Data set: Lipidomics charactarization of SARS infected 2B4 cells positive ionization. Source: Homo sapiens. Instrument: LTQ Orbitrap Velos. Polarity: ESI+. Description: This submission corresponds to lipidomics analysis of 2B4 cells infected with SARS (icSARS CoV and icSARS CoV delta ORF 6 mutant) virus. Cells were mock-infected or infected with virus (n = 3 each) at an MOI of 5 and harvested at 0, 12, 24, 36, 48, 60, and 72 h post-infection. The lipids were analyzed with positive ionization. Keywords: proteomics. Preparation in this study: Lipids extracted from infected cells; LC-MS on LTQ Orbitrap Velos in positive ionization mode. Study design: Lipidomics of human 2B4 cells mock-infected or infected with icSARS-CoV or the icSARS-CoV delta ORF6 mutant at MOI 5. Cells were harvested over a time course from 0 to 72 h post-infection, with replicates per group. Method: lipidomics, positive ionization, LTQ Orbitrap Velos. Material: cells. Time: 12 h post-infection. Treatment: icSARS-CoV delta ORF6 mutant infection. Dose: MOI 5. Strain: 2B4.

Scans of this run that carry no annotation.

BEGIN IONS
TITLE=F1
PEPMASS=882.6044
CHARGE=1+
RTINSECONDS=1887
864.6073 100
622.5193 88
795.4977 36
621.5015 28
184.0607 26
283.0787 25
865.7008 18
683.6885 13
623.6100 13
600.5814 13
697.5504 12
847.6486 12
823.7642 10
877.5207 10
END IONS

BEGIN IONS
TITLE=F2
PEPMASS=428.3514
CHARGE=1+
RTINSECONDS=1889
355.0605 100
299.0055 82
288.2378 31
411.2609 19
410.3053 18
243.0111 16
353.8582 13
340.9497 10
311.2697 6
318.9264 6
270.2355 6
316.2184 5
309.2752 3
372.2171 3
END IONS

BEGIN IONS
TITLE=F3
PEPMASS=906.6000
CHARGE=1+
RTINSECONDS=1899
888.6761 100
646.6311 35
889.8352 27
707.5685 21
877.7567 21
870.5253 19
821.6807 12
875.0065 12
871.5132 11
628.7130 10
607.5347 10
634.0258 9
282.9904 8
522.4289 8
END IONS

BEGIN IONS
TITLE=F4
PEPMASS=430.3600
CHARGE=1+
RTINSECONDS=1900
311.3014 100
357.1488 58
356.1472 34
300.2515 30
301.1431 28
412.4701 28
342.0037 20
413.2813 20
320.8877 11
299.3082 9
340.9454 8
374.2869 7
343.0337 7
318.8610 6
END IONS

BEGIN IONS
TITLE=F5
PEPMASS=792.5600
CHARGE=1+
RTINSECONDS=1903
607.5638 100
606.6217 19
605.5849 13
183.9996 6
608.1849 5
774.6014 3
651.5320 3
END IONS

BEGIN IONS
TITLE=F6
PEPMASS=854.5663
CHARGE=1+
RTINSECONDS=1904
655.6082 100
184.0220 66
836.6694 23
669.6069 6
835.6413 5
591.4182 4
654.6649 4
837.5806 3
636.5046 3
570.4218 3
818.7195 3
184.8682 3
794.6809 2
671.5114 2
END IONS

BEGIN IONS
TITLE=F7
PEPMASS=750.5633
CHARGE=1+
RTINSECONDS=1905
496.3282 100
183.9996 21
478.3295 14
732.5616 7
496.9684 4
609.4905 2
364.2390 2
691.4647 2
387.2565 1
733.4073 1
END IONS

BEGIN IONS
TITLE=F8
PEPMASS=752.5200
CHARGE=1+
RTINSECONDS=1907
184.0474 100
497.3781 27
498.3984 26
496.3829 11
392.3546 9
734.5273 9
611.6180 5
480.3950 4
185.0430 3
361.2995 3
479.4800 3
654.6070 3
735.5991 2
364.3387 2
END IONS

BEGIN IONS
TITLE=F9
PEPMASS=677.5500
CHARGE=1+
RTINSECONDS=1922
184.0731 100
185.0767 28
186.0767 12
244.9575 2
381.1803 2
107.0699 2
225.1565 2
END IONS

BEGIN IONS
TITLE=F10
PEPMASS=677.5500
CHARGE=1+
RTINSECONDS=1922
184.0178 100
185.0240 34
659.5341 18
186.0193 15
621.4020 6
660.4962 3
617.3959 2
END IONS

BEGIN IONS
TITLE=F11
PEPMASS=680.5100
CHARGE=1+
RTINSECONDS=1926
184.0731 100
185.0768 28
186.0774 12
124.9995 2
262.2531 1
184.1073 1
END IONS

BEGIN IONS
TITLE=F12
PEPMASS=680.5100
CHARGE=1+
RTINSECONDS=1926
184.0180 100
184.9845 29
185.9934 10
624.4140 5
500.4686 2
623.4145 1
662.4884 1
262.2065 1
469.3137 1
END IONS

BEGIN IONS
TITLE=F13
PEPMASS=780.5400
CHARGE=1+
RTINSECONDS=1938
184.0203 100
185.0179 23
547.3900 15
548.4133 8
186.0076 8
639.6027 6
762.6183 5
593.3600 5
529.4241 4
622.4427 3
721.5521 2
530.3898 2
762.0037 2
763.5928 2
END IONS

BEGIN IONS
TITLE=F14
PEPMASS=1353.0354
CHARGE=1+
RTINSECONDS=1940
861.5948 100
678.5629 79
675.6090 59
692.6288 7
689.6705 3
781.7148 3
657.6979 3
676.5887 3
858.8050 1
1293.9960 1
862.7302 1
END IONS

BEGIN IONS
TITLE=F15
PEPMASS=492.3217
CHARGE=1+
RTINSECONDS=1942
474.4781 100
475.3380 22
436.2660 8
437.1880 3
254.2411 3
280.2203 3
473.4612 3
445.2956 3
435.2788 3
286.2320 2
252.2039 2
446.2669 2
455.4253 2
264.3195 1
END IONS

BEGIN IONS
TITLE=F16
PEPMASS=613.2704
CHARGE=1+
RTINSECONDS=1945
596.1620 100
239.1799 44
339.9997 19
557.3703 4
327.2902 4
596.7957 4
594.6121 3
221.2550 1
556.4278 1
END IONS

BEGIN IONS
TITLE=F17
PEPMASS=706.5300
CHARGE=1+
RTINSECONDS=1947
184.0164 100
184.9890 17
650.4185 15
339.9809 14
349.3405 8
185.9954 7
594.2381 5
580.2332 5
566.1713 4
688.5551 4
552.1860 4
608.2536 4
524.0567 3
622.2909 3
END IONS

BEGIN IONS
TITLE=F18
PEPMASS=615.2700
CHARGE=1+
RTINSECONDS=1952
598.2568 100
239.1797 29
597.5787 17
341.9825 12
240.1721 10
241.2088 9
341.0878 7
340.0631 5
596.6033 4
559.4495 4
328.3116 2
327.2790 1
606.8218 1
579.4373 1
END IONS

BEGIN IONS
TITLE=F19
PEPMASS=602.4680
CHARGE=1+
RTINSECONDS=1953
570.5036 100
584.4504 18
546.3536 9
313.2377 8
585.3601 7
593.6591 6
316.2845 5
314.2535 5
515.4537 4
341.4042 4
476.3673 4
345.2728 3
265.2213 3
567.5106 3
END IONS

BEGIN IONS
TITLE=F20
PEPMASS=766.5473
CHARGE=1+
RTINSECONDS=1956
183.9975 100
625.5532 33
748.5920 14
403.2794 9
749.5259 8
377.2592 4
406.2639 4
706.5267 4
364.2216 3
581.5296 3
668.5999 2
679.5268 2
375.3198 2
707.5009 2
END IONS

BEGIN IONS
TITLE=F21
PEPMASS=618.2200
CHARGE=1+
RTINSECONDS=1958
341.3122 100
600.4999 87
562.3851 77
599.5992 69
601.4122 65
561.4112 35
342.3394 23
280.1587 20
558.4975 19
477.4404 16
582.4951 16
339.3806 16
277.1940 15
316.2844 14
END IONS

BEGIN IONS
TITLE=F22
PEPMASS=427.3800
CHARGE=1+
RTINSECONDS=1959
315.2156 100
269.1651 98
185.0851 50
297.1546 28
203.0865 18
287.1849 17
128.9925 13
270.2026 5
371.2404 5
409.3667 5
111.0088 3
141.0994 2
370.2685 2
408.4544 1
END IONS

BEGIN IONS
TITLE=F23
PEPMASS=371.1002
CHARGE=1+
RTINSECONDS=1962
285.0091 100
355.0695 24
91.0574 14
268.9782 7
299.0613 6
266.9985 5
281.0515 4
149.0445 3
325.3288 2
314.1862 2
339.0380 2
315.1947 2
259.1313 2
299.1640 2
END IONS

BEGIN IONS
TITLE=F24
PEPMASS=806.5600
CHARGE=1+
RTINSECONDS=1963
184.0392 100
607.5915 37
185.0326 18
788.6448 10
606.5883 9
621.5394 6
605.5767 5
186.0159 4
787.7623 2
665.5524 2
719.5002 2
747.5298 1
652.5942 1
650.5635 1
END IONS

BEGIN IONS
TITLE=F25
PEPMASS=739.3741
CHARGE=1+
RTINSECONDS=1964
184.0730 100
155.0100 20
185.0768 12
211.0362 10
95.0854 4
135.1165 3
265.2527 3
121.1012 3
109.1013 2
401.2451 2
98.9842 2
136.9995 2
247.2428 2
162.9555 2
END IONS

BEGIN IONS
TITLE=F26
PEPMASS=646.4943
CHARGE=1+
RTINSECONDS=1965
591.4159 100
628.5501 11
535.3615 9
600.5418 6
629.5062 6
337.2404 5
590.5296 4
132.0534 3
592.4164 2
637.4569 2
611.4991 2
582.6271 2
479.2538 2
184.0572 2
END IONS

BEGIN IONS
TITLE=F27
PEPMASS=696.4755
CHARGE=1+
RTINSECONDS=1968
516.4816 100
679.4641 56
534.4957 42
640.3836 26
518.4997 10
678.4924 6
262.2110 6
504.4668 5
639.4374 3
648.5272 3
183.9916 3
476.3445 2
584.3145 2
272.1874 2
END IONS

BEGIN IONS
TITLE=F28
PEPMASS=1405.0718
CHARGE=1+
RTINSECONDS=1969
887.6437 100
704.5713 81
701.6000 61
718.5446 7
715.6369 4
886.7802 4
702.7096 3
683.5597 3
884.5586 2
703.6981 2
1346.2192 1
885.7031 1
705.6943 1
789.6914 1
END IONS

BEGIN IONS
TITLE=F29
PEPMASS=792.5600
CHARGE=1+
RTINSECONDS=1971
607.5868 100
606.6006 18
605.6061 14
184.0163 9
608.2408 4
651.5603 3
774.5981 3
END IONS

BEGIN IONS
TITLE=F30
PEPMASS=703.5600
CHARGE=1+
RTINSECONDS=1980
184.0282 100
185.0095 31
685.5652 22
186.0036 14
END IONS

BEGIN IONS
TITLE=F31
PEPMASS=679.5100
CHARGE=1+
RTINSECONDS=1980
623.4011 100
184.0293 42
567.3334 13
185.0183 8
661.4713 6
473.2768 3
417.1982 3
624.3173 2
END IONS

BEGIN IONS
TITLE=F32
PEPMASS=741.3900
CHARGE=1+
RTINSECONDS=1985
724.3915 100
600.5228 44
723.6978 18
682.5121 12
183.9959 10
678.2904 6
722.7264 5
378.2730 5
685.4589 5
377.3362 4
365.3275 4
605.5719 4
599.5311 3
706.3688 3
END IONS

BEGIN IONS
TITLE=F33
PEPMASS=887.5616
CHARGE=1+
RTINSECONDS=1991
283.0183 100
184.0729 30
605.5480 19
341.3026 6
265.0079 4
627.5331 4
287.2378 3
95.0856 3
343.2621 3
281.2455 2
294.7774 2
175.8453 2
763.5911 2
405.8745 2
END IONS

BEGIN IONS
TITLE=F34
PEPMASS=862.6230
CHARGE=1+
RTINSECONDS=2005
184.0730 100
207.9974 23
236.0281 14
543.4348 11
264.2677 10
677.5477 8
146.9813 7
120.9658 6
147.9577 4
649.5017 4
468.5673 3
203.2173 3
202.1920 3
148.9400 3
END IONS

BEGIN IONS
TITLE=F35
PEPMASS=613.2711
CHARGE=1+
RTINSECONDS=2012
596.2010 100
239.1796 44
340.0125 16
557.3976 6
327.2975 3
594.7094 2
END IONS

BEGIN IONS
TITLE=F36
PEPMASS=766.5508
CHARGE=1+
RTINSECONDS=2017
184.0025 100
625.5212 68
679.4589 45
748.5671 23
403.2403 18
749.5219 15
364.2799 5
375.2790 5
707.4761 4
706.4704 4
581.6511 4
184.9625 4
624.6020 4
668.6062 4
END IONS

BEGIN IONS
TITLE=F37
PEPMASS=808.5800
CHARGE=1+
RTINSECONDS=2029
790.6271 100
184.0220 89
482.3860 30
650.4562 22
649.4714 14
621.4776 7
184.9704 6
537.4133 5
667.6385 5
623.5406 5
666.5060 4
678.5158 4
791.6328 3
648.4503 3
END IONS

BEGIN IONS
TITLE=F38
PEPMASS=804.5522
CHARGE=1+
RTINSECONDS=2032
605.6013 100
184.0341 43
619.6134 10
744.5186 8
745.5280 5
606.2350 4
786.6576 3
184.8415 2
620.5228 2
END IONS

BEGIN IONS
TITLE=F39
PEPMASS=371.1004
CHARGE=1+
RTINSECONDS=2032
285.0089 100
91.0575 18
299.0608 10
268.9782 8
314.1866 7
325.3297 7
266.9995 7
281.0515 6
149.0452 5
340.0042 4
355.0713 4
299.1656 3
315.1890 3
97.8822 2
END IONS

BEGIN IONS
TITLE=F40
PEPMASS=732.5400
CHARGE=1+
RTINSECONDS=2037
184.0229 100
184.9898 28
186.0161 11
591.5844 1
END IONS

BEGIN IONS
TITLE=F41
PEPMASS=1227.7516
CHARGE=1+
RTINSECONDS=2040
1209.9425 100
1154.5583 91
1098.7333 83
844.7519 80
1042.6989 79
1024.6725 67
1006.8132 50
1097.9501 28
1065.7375 26
520.5917 25
1210.8771 21
700.5862 17
1209.1187 16
366.1935 16
END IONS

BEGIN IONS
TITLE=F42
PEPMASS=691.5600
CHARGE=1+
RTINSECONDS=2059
184.0399 100
185.0316 29
673.5740 20
186.0110 14
550.6086 2
635.3055 2
END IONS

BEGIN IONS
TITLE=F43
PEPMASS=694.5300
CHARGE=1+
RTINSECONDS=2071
184.0161 100
185.0011 34
186.0134 15
336.1924 10
638.3939 9
676.5009 4
359.2246 4
337.2747 3
570.4595 3
END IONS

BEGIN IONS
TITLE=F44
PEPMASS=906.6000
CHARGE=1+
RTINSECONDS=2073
888.6927 100
646.6049 66
889.6648 41
876.3752 23
819.5644 22
648.5711 22
862.7441 20
707.6918 17
897.7176 16
788.7425 16
647.3566 14
633.7597 14
804.4508 14
664.6133 13
END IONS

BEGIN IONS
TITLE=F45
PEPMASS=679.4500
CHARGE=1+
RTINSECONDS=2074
623.3891 100
184.0119 52
661.4497 45
567.3312 16
184.9991 11
595.4072 8
605.3664 5
624.0948 4
662.4523 3
607.4189 2
340.2790 2
186.0096 1
539.3800 1
511.3144 1
END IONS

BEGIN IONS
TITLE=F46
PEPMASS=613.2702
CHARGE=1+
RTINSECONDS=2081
596.1315 100
239.1893 45
557.3826 31
327.2816 22
339.9742 16
594.6961 8
596.8635 6
488.5834 5
269.2203 4
489.5599 3
556.4352 3
357.1646 2
358.0935 2
501.4167 2
END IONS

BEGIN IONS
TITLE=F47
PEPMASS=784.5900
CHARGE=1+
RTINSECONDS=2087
184.0221 100
643.5678 19
766.6296 16
599.5379 8
725.5441 7
482.3720 6
464.4741 5
184.9017 5
723.5674 4
697.5946 3
186.0204 3
741.6105 2
784.5887 2
767.5534 2
END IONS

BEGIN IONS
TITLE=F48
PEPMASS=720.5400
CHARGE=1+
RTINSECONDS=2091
184.0043 100
184.9870 25
362.2247 25
702.5540 9
186.0065 8
359.2318 8
596.4938 3
360.2260 2
664.4626 2
579.5891 2
661.5479 1
336.2133 1
361.3279 1
END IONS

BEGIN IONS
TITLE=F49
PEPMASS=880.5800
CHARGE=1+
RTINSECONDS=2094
184.0016 100
862.5608 43
821.5356 37
556.6157 17
681.6514 16
695.6877 12
579.5613 11
697.6195 8
793.4332 8
621.6354 6
550.3885 6
605.6802 5
820.6414 5
782.6931 5
END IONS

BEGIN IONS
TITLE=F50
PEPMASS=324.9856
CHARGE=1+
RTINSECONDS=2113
307.2837 100
269.1346 69
283.2964 37
289.3067 15
251.2042 14
213.1992 12
235.1949 10
255.1078 10
306.3168 9
282.1556 8
272.1842 8
237.2540 7
293.2772 7
183.2264 7
END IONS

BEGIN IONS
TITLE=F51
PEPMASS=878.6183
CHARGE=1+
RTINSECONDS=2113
860.6076 100
819.4930 30
536.4825 28
577.5226 7
605.5400 6
579.5221 6
695.4813 5
554.4690 5
861.5042 5
184.0554 3
518.5765 3
698.5216 2
679.6211 2
578.5750 2
END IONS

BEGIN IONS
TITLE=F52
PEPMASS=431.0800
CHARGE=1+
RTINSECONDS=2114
343.0078 100
342.0174 23
341.0080 19
360.9787 6
360.0404 2
311.2646 1
END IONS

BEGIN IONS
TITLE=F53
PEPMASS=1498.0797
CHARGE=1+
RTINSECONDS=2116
780.5846 100
718.5443 77
794.6031 12
732.5663 10
1439.0696 6
806.6055 5
963.7091 5
692.6499 3
901.6411 3
719.5173 2
781.7288 1
865.8035 1
842.6273 1
END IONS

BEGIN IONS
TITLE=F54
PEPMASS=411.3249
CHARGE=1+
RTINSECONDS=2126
355.2616 100
396.2961 48
327.0775 40
299.1985 33
340.2349 30
328.2359 26
324.9682 21
238.2626 21
183.7842 20
353.7710 20
296.9070 19
369.4175 19
391.7421 19
306.7233 19
END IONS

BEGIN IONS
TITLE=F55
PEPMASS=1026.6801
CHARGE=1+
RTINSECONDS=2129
1008.7032 100
522.5474 12
540.6586 10
521.5815 9
1009.5941 6
702.7170 6
520.5992 6
864.7438 5
846.7408 5
539.6383 3
863.9874 3
1005.2827 3
683.7205 3
841.6522 3
END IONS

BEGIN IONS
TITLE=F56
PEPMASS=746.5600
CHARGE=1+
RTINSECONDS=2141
184.0162 100
388.2482 35
185.0079 22
728.5026 10
605.5769 9
359.2062 9
386.2408 9
185.9827 9
622.5682 4
408.2583 3
361.2459 3
339.2905 2
729.6267 2
364.3124 1
END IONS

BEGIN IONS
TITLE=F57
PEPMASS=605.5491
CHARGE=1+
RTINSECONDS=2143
605.5568 100
265.1935 51
549.3289 26
267.1935 20
247.1892 11
321.2276 11
531.5174 10
341.2650 6
249.1624 4
151.0619 3
135.0250 3
587.4975 3
137.0247 3
165.1137 3
END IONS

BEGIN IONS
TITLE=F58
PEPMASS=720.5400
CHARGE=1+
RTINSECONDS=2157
184.0731 100
185.0768 23
186.0777 10
385.2738 4
124.9995 1
336.2283 1
END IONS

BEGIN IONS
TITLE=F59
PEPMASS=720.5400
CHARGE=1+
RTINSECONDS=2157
336.2043 100
184.0117 92
385.2622 50
185.0176 26
702.5416 23
186.0154 11
362.2335 10
364.3322 5
579.5532 4
238.1835 3
359.2831 3
360.2579 3
357.1955 2
596.5540 2
END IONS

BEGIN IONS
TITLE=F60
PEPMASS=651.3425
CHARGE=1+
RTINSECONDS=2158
595.3457 100
634.3110 71
295.2357 71
321.9746 36
633.6928 13
341.2607 11
184.0101 8
277.2083 8
539.3005 7
594.4103 6
632.6769 5
356.9694 5
193.1281 4
596.0549 4
END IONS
